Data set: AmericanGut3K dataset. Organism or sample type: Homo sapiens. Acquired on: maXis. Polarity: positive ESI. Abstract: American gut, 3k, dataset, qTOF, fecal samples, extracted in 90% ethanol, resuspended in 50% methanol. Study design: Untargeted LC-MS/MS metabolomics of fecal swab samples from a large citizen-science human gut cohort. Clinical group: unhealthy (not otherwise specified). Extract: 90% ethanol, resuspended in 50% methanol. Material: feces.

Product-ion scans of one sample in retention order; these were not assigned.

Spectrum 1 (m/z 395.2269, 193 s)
peak_mz   I
89.0593   10000
102.0680  781
124.0843  515
131.0692  790
133.0845  8120
134.0908  931
144.0772  2732
155.0976  728
166.0905  5005
177.1113  4897
178.1154  861
186.1201  417
188.1063  2661
199.1252  1925
210.1172  1686
221.1372  2876
222.1410  488
232.1293  985
265.1628  559
384.2388  533
393.1993  435
395.2231  967

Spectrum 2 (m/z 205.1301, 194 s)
peak_mz   I
107.0844  1069
116.0688  623
127.0254  690
162.9722  468
165.9807  512
178.1170  1091
185.0676  512
196.1296  891
203.0430  980
205.1284  10000

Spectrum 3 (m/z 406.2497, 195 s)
peak_mz   I
80.0539   1140
87.0428   624
89.0593   8418
90.0628   303
102.0675  2144
124.0811  783
131.0673  487
133.0851  10000
146.0937  891
155.0984  3303
164.1085  498
166.0932  386
168.1055  570
177.1116  4341
178.1124  343
193.0491  928
199.1239  1869
221.1374  1090
243.1539  649

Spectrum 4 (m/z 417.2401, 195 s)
peak_mz   I
87.0460   415
89.0593   10000
102.0679  484
124.0813  578
131.0694  762
133.0858  7671
134.0878  494
144.0764  1819
155.0981  847
166.0887  2520
175.0948  704
177.1112  3533
188.1016  3313
199.1266  641
210.1173  1672
221.1363  1241
243.1570  783
254.1421  421
309.1884  473
406.2481  783
415.2508  578
417.2355  521

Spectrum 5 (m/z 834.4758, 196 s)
peak_mz   I
89.0580   202
119.0976  285
133.0788  300
163.0017  195
329.1004  240
346.1912  233
355.0838  195
365.1747  195
441.9412  218
484.3954  225
489.1058  210
552.6231  300
553.1476  233
606.3058  188
617.4880  210
749.2032  278
765.6581  195
788.7332  180
830.5142  278
831.3731  180
831.5056  195
834.4726  10000

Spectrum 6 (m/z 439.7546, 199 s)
peak_mz   I
89.0591   10000
90.0631   833
124.0793  845
133.0851  8403
134.0889  1223
144.0767  4590
155.0985  1538
166.0892  5522
175.0926  548
177.1114  4873
178.1144  504
188.1031  4868
199.0943  422
199.1242  359
210.1155  3738
221.1370  1172
232.1287  1589
239.1482  511
243.1444  435
254.1416  814
417.2319  378
428.7677  486

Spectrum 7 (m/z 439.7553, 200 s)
peak_mz   I
89.0589   10000
122.0653  806
131.0694  1447
133.0835  9653
144.0770  5405
155.0956  1080
166.0895  7070
177.1129  3809
188.1030  4944
199.0921  1868
199.1263  1154
210.1145  3223
217.1082  806
222.1432  1245
232.1277  2014
265.1759  842
283.1745  824
309.1880  861
375.1939  1117
380.6755  824
419.2292  1447
437.2378  1044

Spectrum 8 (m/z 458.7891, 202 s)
peak_mz   I
80.0540   1211
89.0593   8457
102.0671  886
103.0401  603
133.0854  10000
134.0884  679
144.0745  1611
155.0997  1781
166.0899  2078
177.1124  5752
178.1155  735
188.1023  2871
199.1243  1885
210.1160  1018
221.1377  3713
232.1307  1494
265.1608  1032
283.1744  693
309.1903  684
450.2763  1588
457.2265  655
458.7847  542

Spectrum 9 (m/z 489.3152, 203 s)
peak_mz   I
89.0594   9214
133.0846  10000
144.0765  2139
166.0896  2020
175.0963  854
177.1120  4795
188.1046  1764
210.1152  1982
221.1353  1415
232.1291  2344
243.1508  1072
254.1422  2456
265.1670  854
276.1528  1066
298.1642  960
472.2902  1191
472.7921  1179
480.8016  2830
481.3010  760
483.2769  6235
483.7871  1882
489.3175  929

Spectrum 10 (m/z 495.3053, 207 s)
peak_mz   I
80.0547   637
87.0444   398
89.0595   7886
90.0628   562
102.0661  756
107.0682  338
124.0800  771
131.0702  378
133.0858  10000
134.0885  418
146.0934  1204
155.0996  2686
164.1047  801
168.1088  503
175.0987  478
177.1097  5327
178.1182  423
199.1267  1716
221.1369  2483
243.1535  846
283.1744  443
309.1921  607

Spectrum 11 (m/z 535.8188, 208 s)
peak_mz   I
89.0593   7930
133.0856  10000
134.0886  884
144.0768  2896
166.0887  2103
177.1110  3469
188.1034  2585
193.0485  2573
210.1151  2725
221.1390  1763
232.1301  2329
237.0747  1110
254.1424  1912
276.1548  2207
516.3131  892
519.2458  1127
524.8315  3079
525.3338  1650
527.3061  6392
527.8108  3196
528.3068  962
535.8179  5381

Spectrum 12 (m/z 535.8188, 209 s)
peak_mz   I
89.0595   8008
133.0850  10000
144.0765  2075
166.0883  1730
177.1105  4517
188.1041  1129
193.0488  4863
210.1164  4221
221.1393  2167
232.1281  2035
237.0764  1404
243.1522  1149
254.1412  5493
276.1580  1791
516.3168  1221
519.2458  1871
524.8270  3521
525.3301  2065
527.3071  7363
527.8113  3765
528.3094  1669
535.8198  5679

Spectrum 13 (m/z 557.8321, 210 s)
peak_mz   I
89.0594   9351
133.0848  9360
144.0764  1271
166.0891  1544
177.1104  5303
188.1012  2109
210.1157  2128
221.1369  2705
232.1265  1836
243.1539  1052
254.1437  2395
276.1547  1556
298.1699  1204
527.3130  1009
546.8438  4712
547.3422  2607
547.8419  1009
549.3213  7124
549.8204  4438
550.3182  1818
555.3525  1714
557.8323  10000

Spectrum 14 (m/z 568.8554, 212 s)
peak_mz   I
80.0547   1222
87.0455   1123
89.0594   10000
102.0668  1129
117.0910  1145
124.0778  1458
133.0846  7979
144.0754  2153
166.0907  2224
177.1112  8887
188.1017  1594
199.1249  2043
210.1144  2000
221.1373  3535
232.1301  1885
243.1506  1409
265.1679  1337
287.1772  1074
353.2151  762
560.3472  762
567.3020  3579
568.8553  1995

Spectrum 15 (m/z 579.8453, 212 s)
peak_mz   I
89.0590   5913
133.0846  5508
144.0773  1577
149.0248  713
166.0918  994
177.1120  4658
188.1029  1671
193.0491  2620
210.1153  1443
221.1378  1202
232.1318  1210
237.0741  1288
254.1411  1104
276.1549  864
563.2654  1410
568.8579  3008
569.3572  1809
571.3337  4797
571.8325  3142
577.3708  1764
577.8718  1511
579.8440  10000

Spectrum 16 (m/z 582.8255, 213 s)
peak_mz   I
89.0591   2580
133.0853  3002
144.0765  804
166.0883  1334
177.1118  1699
188.1037  1633
193.0487  1114
210.1147  946
221.1380  445
232.1294  790
254.1414  1303
276.1589  450
563.2642  371
571.3309  3495
571.8352  1841
572.3389  844
579.3176  410
579.8423  4996
580.3014  892
580.3470  2563
580.8422  1219
582.8242  10000

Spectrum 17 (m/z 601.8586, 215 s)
peak_mz   I
87.0427   862
89.0594   8594
124.0816  1025
133.0849  6177
144.0763  1707
166.0901  1637
177.1127  4365
188.1033  1813
210.1166  1008
221.1367  2173
232.1287  1254
254.1422  1483
265.1628  875
276.1574  1179
590.8677  1884
591.3630  2235
593.3475  4590
593.8506  4492
594.3642  928
599.3819  2274
599.8818  1254
601.8569  10000

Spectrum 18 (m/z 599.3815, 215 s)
peak_mz   I
89.0596   7964
133.0858  10000
144.0767  2115
166.0906  1794
177.1128  5322
188.1026  1392
199.1256  900
210.1170  1595
221.1353  1771
232.1275  2291
254.1414  1449
265.1612  999
276.1557  2338
298.1707  836
317.7063  906
582.3516  865
590.8675  5400
591.3689  2617
593.3486  6924
593.8453  3862
594.3510  1251
599.3785  3892

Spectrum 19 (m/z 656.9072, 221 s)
peak_mz   I
89.0595   9351
102.0677  797
124.0833  780
131.0691  1020
133.0855  10000
144.0771  891
146.0944  1011
155.1002  891
166.0878  1217
175.0936  754
177.1107  7515
188.1039  1320
199.1276  823
210.1159  1046
221.1382  4473
232.1342  1490
265.1617  2356
327.1950  685
648.3969  677
653.8745  1003
655.3572  2194
656.9147  3384

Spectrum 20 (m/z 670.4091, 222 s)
peak_mz   I
87.0425   1027
89.0585   7178
102.0688  1804
117.0894  964
133.0853  10000
134.0898  1069
155.0982  3103
168.1035  1089
175.0940  1284
177.1113  8521
178.1136  1083
199.1272  3247
221.1362  5635
243.1517  1422
265.1632  2249
287.1775  1235
309.1902  1207
327.2008  902
659.3792  1228
667.9110  2096
668.4030  3179
668.9086  1284

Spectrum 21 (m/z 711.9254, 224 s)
peak_mz   I
89.0585   3032
133.0847  6675
134.0875  502
144.0790  809
166.0884  939
177.1099  1794
188.0998  496
210.1138  496
221.1381  1005
232.1315  483
237.0772  437
254.1394  535
540.3176  404
700.9381  3032
701.4328  1467
701.9479  1017
703.4124  2649
703.9119  1240
704.4198  417
709.4520  7881
709.9516  4456
711.9244  10000

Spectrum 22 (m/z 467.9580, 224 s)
peak_mz   I
80.0543   2317
89.0590   8267
90.0613   467
102.0690  917
124.0806  2769
133.0858  10000
144.0793  1010
146.0927  2072
155.0985  3235
164.1063  645
166.0878  900
177.1103  4558
178.1165  866
188.1025  1265
199.1234  1180
221.1366  2683
243.1538  688
254.1447  1290
265.1661  866
397.2448  484
415.2488  628
459.2804  492

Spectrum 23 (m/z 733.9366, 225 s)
peak_mz   I
89.0595   5547
124.0813  1059
133.0853  6758
144.0751  1148
146.0921  701
177.1112  5674
178.1149  714
188.1037  1493
221.1380  2168
368.8579  714
551.3080  599
701.4282  612
722.9596  2002
723.4492  1479
723.9500  944
724.4514  1021
725.4282  2245
725.9009  880
726.4438  956
731.4616  6274
731.9598  3572
733.9368  10000

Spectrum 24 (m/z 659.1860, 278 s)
peak_mz   I
80.0551   2460
87.0455   1219
89.0600   8574
102.0679  3562
111.0732  582
117.0922  700
124.0805  4504
133.0853  10000
146.0940  2808
155.0974  1351
159.1004  575
166.0883  686
168.1058  3528
175.0900  630
177.1112  5322
190.1194  2017
199.1234  2634
210.1169  1053
221.1370  1871
265.1664  1559
283.1739  630
309.1888  1255

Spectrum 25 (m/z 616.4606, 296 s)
peak_mz   I
117.0908  2500
124.0797  3181
133.0858  2500
177.1110  3669
204.9760  3149
206.9668  2922
232.9229  5488
243.9373  2338
245.9364  10000
246.9171  3215
250.9098  2532
254.9277  2305
267.9297  2338
289.9410  3247
329.9584  2208
373.9723  2338
393.9722  6655
413.9764  2208
475.9896  4417
477.9902  4480
540.0008  3635
558.0204  4319

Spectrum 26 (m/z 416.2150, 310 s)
peak_mz   I
119.0851  10000
120.0893  1059
135.0798  1504

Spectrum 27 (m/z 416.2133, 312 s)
peak_mz   I
91.0542   352
107.0858  373
119.0850  10000
120.0890  1198
133.0611  310
135.0816  1309
281.1422  594
357.1458  331
413.2134  326

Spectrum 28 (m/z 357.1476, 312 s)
peak_mz   I
91.0517   573
121.1053  573
129.0524  659
149.1325  659
164.0562  831
167.0712  544
167.1114  831
203.1797  659
257.1836  573
277.0032  717
283.1864  573
314.1936  859
315.1301  630
316.1820  945
322.8625  859
327.1276  974
331.8676  859
332.2000  4385
339.2285  1118
355.2102  573
355.2425  602
357.1441  10000

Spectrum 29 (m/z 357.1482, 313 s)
peak_mz   I
89.0573   551
95.0867   727
118.0303  602
151.1434  602
157.0626  752
157.0947  802
169.0667  702
240.1252  702
240.9711  576
259.1373  451
297.1982  652
314.1905  652
331.1860  401
331.7114  802
332.1957  476
333.1956  501
337.2223  526
338.1957  551
339.2382  501
341.2542  877
355.2424  1854
357.1461  10000

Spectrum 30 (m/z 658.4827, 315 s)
peak_mz   I
89.0604   1552
115.0738  1035
117.0907  10000
133.0837  1686
168.1037  728
175.1317  5786
176.1332  1591
177.1219  1053
193.1219  728
212.1423  766
233.1689  3411
234.1683  958
234.1876  709
254.1727  900
302.9325  747
349.2564  977
357.1524  1053
367.2704  1073
527.8325  728
551.2967  843
581.6706  747
658.4813  843
